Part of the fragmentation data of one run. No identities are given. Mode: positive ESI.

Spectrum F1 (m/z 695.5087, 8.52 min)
[295.1942, 0.069]|[313.2018, 0.027]|[323.2262, 0.125]|[341.2347, 0.039]|[379.2503, 0.021]|[580.5359, 0.540]|[635.4894, 0.341]|[695.5114, 1.000]

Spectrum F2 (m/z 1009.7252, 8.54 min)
[184.0733, 0.101]|[815.6988, 1.000]|[1009.7238, 0.249]

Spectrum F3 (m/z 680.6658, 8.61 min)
[59.0627, 0.135]|[264.2693, 0.007]|[383.3127, 0.030]|[407.3135, 0.034]|[435.3437, 0.005]|[495.2663, 0.024]|[521.4545, 0.008]|[551.3226, 0.023]|[575.5024, 0.045]|[604.5995, 0.043]|[607.3901, 0.047]|[620.5225, 0.006]|[622.6112, 0.009]|[622.6395, 0.005]|[645.5550, 0.006]|[662.6290, 0.007]|[663.4537, 0.115]|[680.6646, 1.000]

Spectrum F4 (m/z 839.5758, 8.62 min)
[184.0733, 0.036]|[217.0177, 0.350]|[645.5398, 1.000]|[655.6185, 0.051]|[656.6245, 0.212]|[779.6087, 0.076]|[780.6163, 0.553]|[839.5737, 0.545]

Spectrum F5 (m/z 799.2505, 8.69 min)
[59.0626, 0.021]|[184.0734, 0.033]|[217.0179, 0.542]|[393.0340, 0.028]|[411.0465, 1.000]|[587.0640, 0.050]|[605.0746, 0.320]|[799.2481, 0.205]

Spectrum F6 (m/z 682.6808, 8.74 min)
[59.0620, 0.215]|[60.0664, 0.011]|[264.2695, 0.031]|[265.2802, 0.023]|[282.2852, 0.007]|[497.2723, 0.008]|[553.3374, 0.014]|[601.5989, 0.024]|[606.6017, 0.011]|[609.3979, 0.015]|[618.6200, 0.009]|[619.6209, 0.188]|[624.6237, 0.008]|[637.6228, 0.085]|[647.5774, 0.041]|[665.4361, 0.015]|[665.4568, 0.057]|[682.6786, 1.000]

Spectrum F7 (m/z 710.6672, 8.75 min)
[59.0627, 0.071]|[88.0789, 0.020]|[100.1124, 0.203]|[309.2248, 0.012]|[310.2217, 0.033]|[323.2280, 0.028]|[324.2188, 0.013]|[341.2422, 0.029]|[412.3125, 0.019]|[436.3356, 0.024]|[579.5444, 0.022]|[650.4614, 0.018]|[650.5078, 0.035]|[650.5294, 0.030]|[692.6644, 0.053]|[693.4855, 0.043]|[693.5901, 0.031]|[710.6644, 1.000]

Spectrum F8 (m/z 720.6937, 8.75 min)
[59.0625, 0.102]|[184.0720, 0.039]|[369.3610, 0.011]|[579.5354, 0.140]|[605.5489, 0.009]|[635.5446, 0.017]|[644.6358, 0.034]|[660.5954, 0.007]|[662.6402, 0.009]|[703.4899, 0.009]|[718.2840, 0.008]|[720.6965, 1.000]

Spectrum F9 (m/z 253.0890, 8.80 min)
[59.0629, 0.432]|[88.9376, 0.022]|[114.9519, 0.021]|[116.9684, 0.646]|[134.9787, 0.057]|[152.9883, 0.023]|[195.0361, 1.000]|[253.0889, 0.133]

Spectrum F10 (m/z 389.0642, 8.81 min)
[116.9681, 0.278]|[134.9784, 0.033]|[195.0361, 1.000]|[329.0072, 0.026]|[371.0540, 0.228]|[389.0657, 0.076]

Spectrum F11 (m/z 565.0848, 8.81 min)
[195.0365, 0.275]|[268.9510, 0.036]|[310.9981, 0.041]|[329.0069, 0.158]|[353.0459, 0.036]|[371.0551, 1.000]|[565.0862, 0.042]

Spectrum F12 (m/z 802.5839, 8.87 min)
[184.0732, 0.397]|[185.0781, 0.052]|[267.2687, 0.092]|[341.3047, 0.498]|[359.3161, 0.768]|[427.2516, 1.000]|[483.3853, 0.156]|[571.4733, 0.106]|[573.4834, 0.035]|[599.5077, 0.029]|[767.5344, 0.022]|[785.5645, 0.122]|[802.5786, 0.135]

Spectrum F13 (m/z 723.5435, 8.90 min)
[323.2245, 0.286]|[341.2350, 0.066]|[379.2535, 0.035]|[397.2629, 0.028]|[603.4955, 0.009]|[607.4944, 0.011]|[663.5220, 0.380]|[681.5278, 0.019]|[706.5015, 0.052]|[723.5428, 1.000]

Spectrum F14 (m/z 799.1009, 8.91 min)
[184.0726, 0.042]|[217.0173, 0.519]|[393.0314, 0.057]|[411.0447, 1.000]|[587.0600, 0.103]|[605.0704, 0.339]|[740.5312, 0.023]|[781.1070, 0.022]|[799.1096, 0.078]

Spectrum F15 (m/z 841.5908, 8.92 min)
[184.0714, 0.064]|[217.0170, 0.557]|[647.5561, 1.000]|[841.5823, 0.762]

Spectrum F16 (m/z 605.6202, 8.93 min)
[85.1031, 0.051]|[109.1009, 0.076]|[195.0386, 0.087]|[217.0167, 1.000]|[218.0252, 0.188]|[264.2633, 0.134]|[411.0465, 0.803]|[412.0536, 0.147]

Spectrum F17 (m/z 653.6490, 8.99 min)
[264.2679, 0.084]|[265.2716, 0.146]|[266.2750, 0.102]|[617.6342, 0.080]|[633.6363, 0.054]|[635.6425, 1.000]|[653.6536, 0.235]

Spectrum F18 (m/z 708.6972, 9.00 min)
[59.0628, 0.154]|[264.2685, 0.015]|[409.3308, 0.026]|[411.3452, 0.036]|[435.3439, 0.033]|[437.3596, 0.007]|[463.3798, 0.008]|[521.4519, 0.009]|[547.4727, 0.005]|[549.4868, 0.010]|[575.5000, 0.032]|[603.5317, 0.020]|[632.6310, 0.051]|[648.5595, 0.005]|[649.5616, 0.012]|[650.6384, 0.011]|[706.4135, 0.005]|[708.6942, 1.000]

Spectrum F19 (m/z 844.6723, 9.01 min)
[116.9678, 0.035]|[184.0721, 0.101]|[195.0357, 0.714]|[632.6309, 0.036]|[650.5618, 0.020]|[786.5961, 0.061]|[844.6749, 1.000]

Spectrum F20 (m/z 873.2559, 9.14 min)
[59.0633, 0.064]|[184.0723, 0.042]|[195.0332, 0.029]|[411.0452, 0.008]|[574.4758, 0.012]|[575.4970, 0.018]|[599.4967, 0.008]|[600.5129, 0.010]|[647.5414, 0.009]|[647.5652, 0.012]|[769.5252, 0.017]|[811.4524, 0.014]|[814.5923, 0.010]|[814.6840, 0.008]|[815.6841, 0.017]|[815.7050, 0.016]|[856.7043, 0.008]|[873.2650, 1.000]

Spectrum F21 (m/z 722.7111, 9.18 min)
[59.0624, 0.136]|[264.2686, 0.011]|[369.3515, 0.006]|[423.3520, 0.007]|[479.4038, 0.006]|[521.4539, 0.013]|[579.3662, 0.006]|[607.5598, 0.022]|[623.6509, 0.007]|[646.6520, 0.035]|[664.6554, 0.010]|[704.6854, 0.005]|[705.5044, 0.017]|[722.7137, 1.000]

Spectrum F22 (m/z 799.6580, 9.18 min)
[59.0625, 0.019]|[184.0735, 0.087]|[217.0186, 0.133]|[218.0193, 0.016]|[339.2875, 0.016]|[411.0469, 0.211]|[412.0492, 0.045]|[478.3955, 0.020]|[480.4086, 0.012]|[504.4156, 0.010]|[597.4828, 0.012]|[598.4913, 0.056]|[605.0786, 0.058]|[606.0746, 0.035]|[781.7334, 0.033]|[782.6537, 0.012]|[782.6833, 0.026]|[799.6614, 1.000]

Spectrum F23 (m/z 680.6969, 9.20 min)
[59.0625, 0.125]|[365.3219, 0.025]|[367.3342, 0.216]|[369.3525, 0.133]|[427.0157, 0.041]|[439.1946, 0.024]|[495.2669, 0.163]|[551.3254, 0.128]|[551.3555, 0.025]|[607.3864, 0.190]|[621.0545, 0.070]|[645.5861, 0.071]|[661.3104, 0.019]|[662.6345, 0.034]|[662.6774, 0.127]|[663.4525, 0.639]|[674.6559, 0.019]|[680.7020, 1.000]

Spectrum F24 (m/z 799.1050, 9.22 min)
[217.0184, 0.545]|[393.0343, 0.033]|[411.0468, 1.000]|[587.0624, 0.052]|[605.0734, 0.378]|[780.7141, 0.030]|[799.0983, 0.224]

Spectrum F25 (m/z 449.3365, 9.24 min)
[59.0625, 1.000]|[116.9688, 0.044]|[128.9641, 0.043]|[195.0352, 0.176]|[197.0442, 0.093]|[239.0207, 0.044]|[253.1029, 0.053]|[254.0963, 0.038]|[255.0038, 0.030]|[255.0955, 0.073]|[328.9771, 0.072]|[389.9042, 0.028]|[431.2755, 0.030]|[449.3350, 0.858]

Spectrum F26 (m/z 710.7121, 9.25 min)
[59.0630, 0.022]|[239.2393, 0.025]|[369.3516, 0.022]|[411.3451, 0.505]|[437.3595, 1.000]|[439.3767, 0.205]|[465.3924, 0.292]|[467.4099, 0.086]|[493.4217, 0.128]|[495.4432, 0.043]|[521.4532, 0.191]|[523.4694, 0.155]|[549.4855, 0.303]|[577.5167, 0.616]|[675.6232, 0.026]|[693.5955, 0.038]|[710.7046, 0.102]

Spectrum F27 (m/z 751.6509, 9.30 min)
[59.0633, 0.193]|[323.2192, 0.088]|[323.2332, 0.094]|[351.2539, 0.457]|[351.2804, 0.043]|[362.2730, 0.034]|[369.2679, 0.222]|[407.2870, 0.024]|[548.4696, 0.055]|[631.5379, 0.045]|[691.5498, 1.000]|[709.5580, 0.095]|[751.6521, 0.926]

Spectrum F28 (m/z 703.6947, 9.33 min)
[184.0733, 0.102]|[343.2479, 0.026]|[344.2680, 0.006]|[640.6317, 0.021]|[701.4448, 0.007]|[703.6943, 1.000]

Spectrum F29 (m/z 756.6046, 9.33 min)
[100.1138, 0.010]|[184.0735, 0.016]|[337.2414, 0.151]|[338.2483, 0.010]|[355.2505, 0.038]|[360.3418, 0.008]|[397.2888, 0.011]|[397.3025, 0.008]|[415.3038, 0.009]|[416.3043, 0.008]|[525.4771, 0.012]|[636.5420, 0.007]|[696.5830, 0.335]|[714.6090, 0.009]|[739.5896, 0.010]|[754.1722, 0.017]|[756.6016, 1.000]

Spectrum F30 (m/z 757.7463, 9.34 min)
[83.0875, 0.019]|[100.1129, 0.333]|[184.0739, 0.018]|[337.2383, 0.070]|[338.2437, 0.066]|[355.2534, 0.014]|[637.5339, 0.014]|[675.5866, 0.599]|[696.5888, 0.027]|[697.5853, 0.264]|[755.1617, 0.021]|[755.3207, 0.019]|[757.7380, 1.000]

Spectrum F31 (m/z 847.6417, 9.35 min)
[59.0634, 0.025]|[116.9690, 0.044]|[195.0362, 1.000]|[680.6177, 0.073]|[789.6190, 0.043]

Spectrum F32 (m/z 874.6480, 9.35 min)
[217.0178, 0.523]|[680.6199, 1.000]|[874.6465, 0.964]

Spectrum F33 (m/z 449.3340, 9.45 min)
[59.0621, 0.791]|[116.9691, 0.023]|[195.0339, 0.193]|[196.0377, 0.030]|[254.0952, 0.084]|[255.1255, 0.068]|[449.3340, 1.000]

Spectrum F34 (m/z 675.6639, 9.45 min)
[360.3517, 0.161]|[640.6274, 1.000]|[658.6380, 0.024]|[675.6639, 0.074]

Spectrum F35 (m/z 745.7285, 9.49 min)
[59.0630, 0.167]|[80.9490, 0.013]|[88.0773, 0.037]|[184.0687, 0.118]|[489.4132, 0.076]|[604.5383, 0.084]|[663.5667, 0.038]|[687.5740, 0.038]|[728.6452, 0.013]|[745.7223, 1.000]

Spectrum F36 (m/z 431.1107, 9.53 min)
[116.9682, 0.155]|[134.9782, 0.032]|[195.0354, 0.660]|[237.0835, 1.000]|[431.1100, 0.052]

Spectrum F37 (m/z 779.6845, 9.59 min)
[59.0630, 0.130]|[221.0480, 0.011]|[222.0473, 0.006]|[379.2934, 0.006]|[474.3299, 0.021]|[490.3093, 0.005]|[492.3331, 0.006]|[577.5059, 0.010]|[578.5168, 0.011]|[726.6325, 0.007]|[732.5738, 0.006]|[744.6171, 0.135]|[761.6511, 0.010]|[762.6240, 0.018]|[762.6587, 0.009]|[777.1188, 0.005]|[777.1758, 0.005]|[779.6801, 1.000]

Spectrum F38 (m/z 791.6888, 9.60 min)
[59.0633, 0.022]|[184.0732, 0.021]|[492.3970, 0.028]|[493.4229, 0.050]|[494.4232, 0.044]|[519.4385, 0.066]|[520.4421, 0.152]|[522.4548, 0.018]|[547.4662, 0.051]|[548.4800, 0.068]|[573.4786, 0.022]|[574.4798, 0.028]|[602.5124, 0.037]|[606.5455, 0.023]|[733.5597, 0.019]|[774.6693, 0.022]|[782.6240, 0.022]|[791.6882, 1.000]

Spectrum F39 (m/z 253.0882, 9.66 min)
[59.0628, 0.394]|[114.9526, 0.024]|[116.9682, 0.644]|[134.9790, 0.056]|[152.9882, 0.025]|[195.0360, 1.000]|[253.0897, 0.129]

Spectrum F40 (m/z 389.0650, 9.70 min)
[116.9680, 0.242]|[134.9783, 0.041]|[195.0356, 1.000]|[371.0530, 0.217]|[389.0653, 0.061]

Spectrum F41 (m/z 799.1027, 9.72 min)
[217.0177, 0.546]|[393.0378, 0.033]|[411.0454, 1.000]|[587.0615, 0.032]|[605.0706, 0.390]|[795.6463, 0.030]|[799.1034, 0.157]

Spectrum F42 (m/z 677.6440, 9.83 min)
[321.3165, 0.020]|[322.3167, 0.030]|[338.3435, 0.059]|[339.3453, 0.153]|[340.3471, 0.075]|[579.5291, 0.071]|[642.6321, 0.045]|[659.6531, 0.031]|[660.6500, 0.902]|[677.6392, 1.000]

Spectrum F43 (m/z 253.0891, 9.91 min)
[59.0632, 0.476]|[88.9377, 0.021]|[114.9526, 0.023]|[116.9683, 0.748]|[134.9775, 0.064]|[152.9876, 0.029]|[195.0366, 1.000]|[253.0911, 0.092]

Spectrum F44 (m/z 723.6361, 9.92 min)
[59.0622, 0.102]|[608.5657, 0.011]|[608.5845, 0.045]|[705.7220, 0.039]|[723.6346, 1.000]

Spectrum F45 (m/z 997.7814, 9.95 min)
[184.0728, 0.049]|[195.0358, 0.287]|[196.0404, 0.073]|[197.0428, 0.024]|[429.3708, 1.000]|[445.3678, 0.094]|[487.4266, 0.022]|[823.6635, 0.028]|[915.7206, 0.026]|[980.7672, 0.022]

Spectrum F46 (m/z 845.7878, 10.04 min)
[261.2220, 0.111]|[545.4559, 0.212]|[546.4578, 0.383]|[547.4705, 0.579]|[548.4733, 0.941]|[549.4860, 0.634]|[550.4886, 1.000]|[571.4703, 0.374]|[572.4735, 0.743]|[573.4853, 0.421]|[574.4886, 0.835]|[575.5014, 0.112]|[576.5052, 0.219]|[599.5018, 0.346]|[600.5043, 0.810]|[602.5182, 0.146]|[810.6999, 0.182]|[828.7118, 0.795]

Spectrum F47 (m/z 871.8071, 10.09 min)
[261.2220, 0.134]|[262.2251, 0.063]|[313.2741, 0.063]|[571.4714, 0.142]|[572.4744, 0.262]|[573.4856, 0.646]|[574.4885, 0.882]|[575.5009, 0.689]|[576.5037, 0.930]|[578.5203, 0.063]|[597.4861, 0.559]|[598.4891, 0.888]|[599.5022, 0.255]|[600.5043, 0.521]|[602.5209, 0.077]|[836.7172, 0.201]|[854.7268, 1.000]|[868.9523, 0.086]

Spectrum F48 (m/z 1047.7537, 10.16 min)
[116.9680, 0.046]|[195.0366, 0.983]|[852.7126, 0.031]|[853.7164, 0.102]|[1047.7483, 1.000]

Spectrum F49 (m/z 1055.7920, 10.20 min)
[59.0636, 0.049]|[184.0712, 0.038]|[195.0351, 0.204]|[227.1877, 0.021]|[253.0892, 1.000]|[355.0738, 0.022]|[638.4973, 0.054]|[639.5046, 0.163]|[640.5118, 0.093]|[689.4451, 0.043]|[848.7402, 0.021]|[851.7079, 0.055]|[854.7518, 0.028]|[861.7471, 0.051]|[861.7662, 0.023]|[873.7577, 0.021]|[901.7203, 0.054]

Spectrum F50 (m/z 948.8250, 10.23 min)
[313.2520, 0.086]|[337.2729, 0.063]|[339.2910, 0.108]|[599.5002, 0.341]|[601.5152, 0.815]|[602.5226, 0.079]|[603.5244, 0.100]|[625.5148, 0.325]|[626.5214, 0.377]|[627.5229, 0.533]|[629.5424, 0.060]|[648.5052, 0.060]|[649.5141, 0.800]|[651.5317, 0.934]|[653.5480, 0.109]|[913.7522, 0.079]|[931.7687, 1.000]|[945.7493, 0.069]

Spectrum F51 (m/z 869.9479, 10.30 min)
[313.3048, 0.222]|[535.4663, 0.383]|[535.4833, 0.286]|[537.4896, 0.590]|[547.4744, 0.220]|[549.4825, 0.379]|[551.4901, 0.170]|[561.4873, 1.000]|[563.5026, 0.485]|[572.5723, 0.755]|[575.5002, 0.973]|[588.6029, 0.101]|[589.5355, 0.203]|[589.5826, 0.101]|[811.6326, 0.268]|[834.7447, 0.090]|[852.7074, 0.122]|[866.9606, 0.123]

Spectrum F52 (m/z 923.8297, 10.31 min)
[339.2888, 0.109]|[575.5005, 0.269]|[576.5042, 0.428]|[577.5162, 0.637]|[578.5200, 1.000]|[601.5159, 0.454]|[602.5206, 0.804]|[603.5330, 0.261]|[604.5355, 0.470]|[622.4870, 0.160]|[623.5012, 0.301]|[624.5036, 0.614]|[625.5168, 0.204]|[626.5203, 0.413]|[628.5342, 0.109]|[649.5164, 0.208]|[650.5197, 0.514]|[906.7592, 0.835]

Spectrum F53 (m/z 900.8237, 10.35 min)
[575.5009, 0.095]|[576.5046, 0.188]|[577.5101, 0.233]|[578.5198, 0.128]|[579.5241, 0.123]|[598.4875, 0.113]|[599.4987, 0.334]|[600.5052, 0.743]|[601.5106, 0.994]|[602.5204, 0.815]|[603.5247, 0.981]|[604.5367, 0.368]|[605.5396, 0.422]|[626.5204, 0.219]|[627.5245, 0.296]|[865.7515, 0.135]|[883.7625, 1.000]|[897.8986, 0.064]

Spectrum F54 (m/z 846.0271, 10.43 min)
[184.0709, 0.145]|[545.4686, 0.177]|[546.5678, 0.139]|[547.4677, 0.165]|[547.4836, 0.076]|[548.5764, 0.076]|[549.4835, 0.601]|[551.5169, 0.369]|[573.4835, 1.000]|[575.5009, 0.582]|[577.5240, 0.078]|[600.5117, 0.213]|[787.5864, 0.213]|[787.6133, 0.122]|[827.6849, 0.094]|[827.6995, 0.209]|[827.7231, 0.187]|[828.8250, 0.187]

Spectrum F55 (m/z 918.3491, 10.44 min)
[611.9131, 0.052]|[612.8842, 0.357]|[613.8891, 1.000]|[614.8977, 0.353]|[615.8964, 0.038]|[915.3982, 0.039]|[918.3480, 0.720]

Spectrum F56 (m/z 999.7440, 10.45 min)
[100.1114, 0.211]|[116.9662, 0.040]|[142.1220, 0.035]|[143.1173, 0.048]|[195.0355, 1.000]|[613.8770, 0.040]|[625.5215, 0.036]|[626.5131, 0.043]|[626.5410, 0.049]|[652.5388, 0.041]|[678.5823, 0.050]|[700.5555, 0.039]|[854.7011, 0.034]|[879.7401, 0.077]|[929.7353, 0.083]|[929.7733, 0.043]|[939.7545, 0.197]|[982.6809, 0.041]

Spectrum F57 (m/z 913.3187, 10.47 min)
[607.8538, 0.039]|[608.8596, 0.417]|[609.8665, 0.458]|[610.8724, 0.394]|[611.8785, 0.271]|[612.8840, 0.163]|[613.8890, 0.076]|[894.8604, 0.025]|[895.8624, 0.012]|[910.3806, 0.010]|[913.3182, 1.000]

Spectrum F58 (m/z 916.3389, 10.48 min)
[59.0631, 0.027]|[609.8733, 0.023]|[610.8723, 0.186]|[611.8770, 0.988]|[612.8834, 0.939]|[613.8901, 0.552]|[614.8936, 0.078]|[913.3912, 0.032]|[916.3344, 1.000]

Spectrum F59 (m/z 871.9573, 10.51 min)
[252.2664, 0.213]|[537.4855, 0.527]|[549.4866, 0.156]|[551.5095, 0.375]|[563.5014, 0.914]|[565.5282, 0.204]|[572.5702, 0.637]|[574.4797, 0.197]|[574.5887, 1.000]|[575.5137, 0.223]|[577.5208, 0.484]|[597.4860, 0.096]|[600.6024, 0.254]|[601.5118, 0.123]|[813.6786, 0.255]|[854.7413, 0.167]|[854.7972, 0.126]|[854.8359, 0.167]

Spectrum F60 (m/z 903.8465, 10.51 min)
[59.0623, 0.085]|[577.5117, 0.065]|[578.5181, 0.109]|[579.5233, 0.113]|[580.5250, 0.079]|[600.5049, 0.156]|[601.5106, 0.372]|[602.5185, 0.648]|[603.5247, 0.898]|[604.5294, 1.000]|[605.5399, 0.717]|[606.5431, 0.605]|[607.5559, 0.060]|[628.5356, 0.064]|[629.5417, 0.145]|[630.5427, 0.148]|[868.7686, 0.077]|[886.7841, 0.573]

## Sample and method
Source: Homo sapiens
Clinical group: bipolar disorder (type I)
Method: positive mode QTOF
Material: fasted plasma
Data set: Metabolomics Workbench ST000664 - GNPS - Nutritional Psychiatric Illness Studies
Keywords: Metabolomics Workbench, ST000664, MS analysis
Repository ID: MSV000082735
